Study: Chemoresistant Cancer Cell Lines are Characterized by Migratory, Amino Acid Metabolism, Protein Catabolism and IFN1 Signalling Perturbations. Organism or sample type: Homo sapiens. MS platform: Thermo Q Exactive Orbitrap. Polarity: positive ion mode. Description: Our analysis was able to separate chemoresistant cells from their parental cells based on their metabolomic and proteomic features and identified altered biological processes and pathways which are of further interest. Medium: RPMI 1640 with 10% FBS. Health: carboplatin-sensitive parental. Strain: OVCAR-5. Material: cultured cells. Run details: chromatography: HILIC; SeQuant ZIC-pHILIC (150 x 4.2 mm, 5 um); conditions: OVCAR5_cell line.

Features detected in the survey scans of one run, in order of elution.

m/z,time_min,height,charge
323.850,27.26,9.5e5,-
353.207,27.26,8.6e5,-
227.194,27.26,7.4e5,-
299.258,27.28,5.5e5,-
394.314,27.29,6.8e5,-
144.988,27.29,6.1e5,-
329.005,27.31,1.5e6,-
342.265,27.31,8.7e5,-
506.708,27.31,8.5e5,-
313.176,27.31,6.9e5,-
238.144,27.31,6.3e5,-
278.212,27.34,1.5e6,-
119.040,27.34,1.2e6,-
410.337,27.34,9.3e5,-
308.280,27.34,7.5e5,-
265.104,27.35,1.1e6,-
401.248,27.35,1.1e6,-
370.233,27.35,9.2e5,-
277.230,27.35,7.6e5,-
191.164,27.35,5.6e5,-
232.191,27.37,3.4e6,-
453.450,27.37,2.3e6,-
393.311,27.37,2.1e6,-
227.213,27.37,1.6e6,-
340.328,27.37,1.3e6,-
340.204,27.37,1.2e6,-
227.131,27.37,9.4e5,-
195.123,27.38,8.2e5,-
143.040,27.40,1.9e6,-
100.109,27.40,8.0e5,-
227.677,27.41,2.7e6,-
462.351,27.41,2.3e6,-
227.199,27.41,2.1e6,-
196.170,27.41,1.1e6,-
361.244,27.41,8.9e5,-
229.182,27.43,2.8e6,-
215.175,27.43,1.7e6,-
212.165,27.43,1.4e6,-
222.149,27.43,1.3e6,-
212.085,27.43,9.3e5,-
169.876,27.43,7.9e5,-
356.279,27.43,5.9e5,-
113.335,27.44,2.4e6,-
461.857,27.44,1.9e6,-
100.112,27.44,1.6e6,-
352.238,27.44,1.1e6,-
266.232,27.44,1.0e6,-
283.818,27.44,9.9e5,-
683.521,27.44,9.7e5,-
155.118,27.44,9.0e5,-
249.157,27.44,7.6e5,-
227.265,27.44,6.6e5,-
117.591,27.44,6.5e5,-
209.165,27.46,2.3e6,-
222.185,27.46,1.6e6,-
294.206,27.46,9.9e5,-
138.091,27.46,9.0e5,-
365.206,27.46,8.0e5,-
249.206,27.49,1.4e6,-
619.479,27.49,9.8e5,-
370.233,27.49,6.7e5,-
295.238,27.49,6.0e5,-
699.545,27.50,1.2e6,-
331.202,27.50,1.1e6,-
340.191,27.50,9.9e5,-
470.259,27.50,8.1e5,-
416.267,27.52,8.3e5,-
460.293,27.52,6.3e5,-
462.851,27.53,1.3e6,-
384.221,27.53,9.6e5,-
464.837,27.53,7.6e5,-
227.266,27.55,6.1e5,-
473.379,27.56,1.2e6,-
343.153,27.56,8.7e5,-
313.176,27.56,5.6e5,-
464.335,27.58,1.5e6,-
144.988,27.58,7.0e5,-
679.604,27.61,1.3e6,-
122.097,27.63,1.1e6,-
144.976,27.63,6.9e5,-
453.448,27.64,1.8e6,-
453.258,27.64,1.7e6,-
227.212,27.64,1.4e6,-
340.327,27.64,1.0e6,-
351.752,27.66,1.8e6,-
454.848,27.66,1.7e6,-
195.123,27.66,8.4e5,-
227.138,27.67,9.0e5,-
194.118,27.67,7.9e5,-
192.138,27.67,6.3e5,-
566.427,27.67,5.5e5,-
340.217,27.69,2.0e6,-
273.237,27.69,8.1e5,-
331.254,27.70,1.8e6,-
114.091,27.70,1.2e6,-
85.064,27.70,9.0e5,-
464.836,27.72,6.7e5,-
370.717,27.72,5.8e5,-
295.238,27.73,6.2e5,-
276.728,27.75,2.7e6,2
260.186,27.75,9.7e5,-
172.133,27.75,8.9e5,-
343.306,27.76,9.3e5,-
342.265,27.78,8.6e5,-
180.102,27.78,6.4e5,-
299.258,27.78,6.1e5,-
340.718,27.79,7.7e5,-
227.206,27.81,6.1e5,-
250.051,27.81,5.8e5,-
506.708,27.82,7.2e5,-
453.239,27.82,7.0e5,-
324.826,27.82,5.6e5,-
331.756,27.84,8.3e5,-
218.154,27.84,6.1e5,-
113.071,27.85,1.7e6,-
373.233,27.88,2.5e6,-
144.963,27.88,1.5e6,-
500.713,27.88,9.1e5,-
146.961,27.88,7.6e5,-
356.279,27.88,6.4e5,-
171.113,27.90,1.8e6,-
144.973,27.91,1.7e6,-
106.086,27.91,8.4e5,-
144.967,27.93,9.9e5,-
374.236,27.93,6.6e5,-
257.151,27.98,8.2e5,-
144.960,27.99,1.8e6,-
145.001,27.99,1.2e6,-
146.999,27.99,5.5e5,-
387.249,28.02,6.6e5,-
144.963,28.04,2.1e6,-
504.709,28.04,1.6e6,-
145.027,28.04,1.0e6,-
147.003,28.04,7.5e5,-
136.062,28.07,6.6e5,-
112.087,28.08,2.9e6,-
118.086,28.08,2.1e6,-
123.055,28.08,8.2e5,-
146.964,28.13,1.1e6,-
414.781,28.13,1.0e6,-
144.103,28.17,1.0e6,-
145.008,28.17,9.3e5,-
145.869,28.17,9.2e5,-
212.085,28.17,5.9e5,-
105.957,28.20,6.2e5,-
146.964,28.22,1.3e6,-
416.779,28.22,7.5e5,-
499.406,28.24,7.2e5,-
175.119,28.25,7.0e5,-
391.284,28.27,7.0e5,-
137.071,28.27,6.3e5,-
146.935,28.28,1.1e6,-
303.968,28.28,1.0e6,-
162.984,28.28,6.2e5,-
333.125,28.33,6.0e5,-
217.033,28.34,1.2e6,-
305.966,28.34,9.8e5,-
215.035,28.36,2.8e6,-
701.493,28.36,2.5e6,-
498.402,28.37,1.7e6,-
225.196,28.39,6.5e5,-
146.987,28.42,2.7e6,-
416.780,28.43,6.0e5,-
120.982,28.46,6.7e5,-
146.956,28.48,1.7e6,-
145.013,28.48,8.8e5,-
162.985,28.49,6.9e5,-
147.007,28.54,1.3e6,-
144.954,28.56,1.1e6,-
333.125,28.56,1.1e6,-
144.103,28.56,1.1e6,-
289.097,28.57,2.9e6,-
145.868,28.59,1.0e6,-
250.051,28.59,7.4e5,-
242.792,28.59,7.1e5,-
404.778,28.60,7.6e5,-
147.000,28.62,3.5e6,-
515.266,28.62,1.7e6,-
291.095,28.63,1.6e6,-
331.127,28.63,1.3e6,-
414.781,28.63,9.8e5,-
419.056,28.68,2.1e6,-
210.899,28.69,1.9e6,-
146.935,28.71,2.1e6,-
92.058,28.71,7.4e5,-
145.026,28.75,3.5e6,-
373.233,28.79,9.1e5,-
313.847,28.80,1.7e6,-
270.902,28.80,1.6e6,-
702.496,28.80,1.1e6,-
131.962,28.82,2.8e6,-
106.957,28.82,1.1e6,-
276.196,28.82,8.4e5,-
268.904,28.83,1.5e6,-
315.845,28.85,2.2e6,-
476.329,28.85,1.9e6,-
359.835,28.85,9.8e5,-
228.911,28.88,1.2e6,-
147.005,28.89,2.8e6,-
153.859,28.91,1.2e6,-
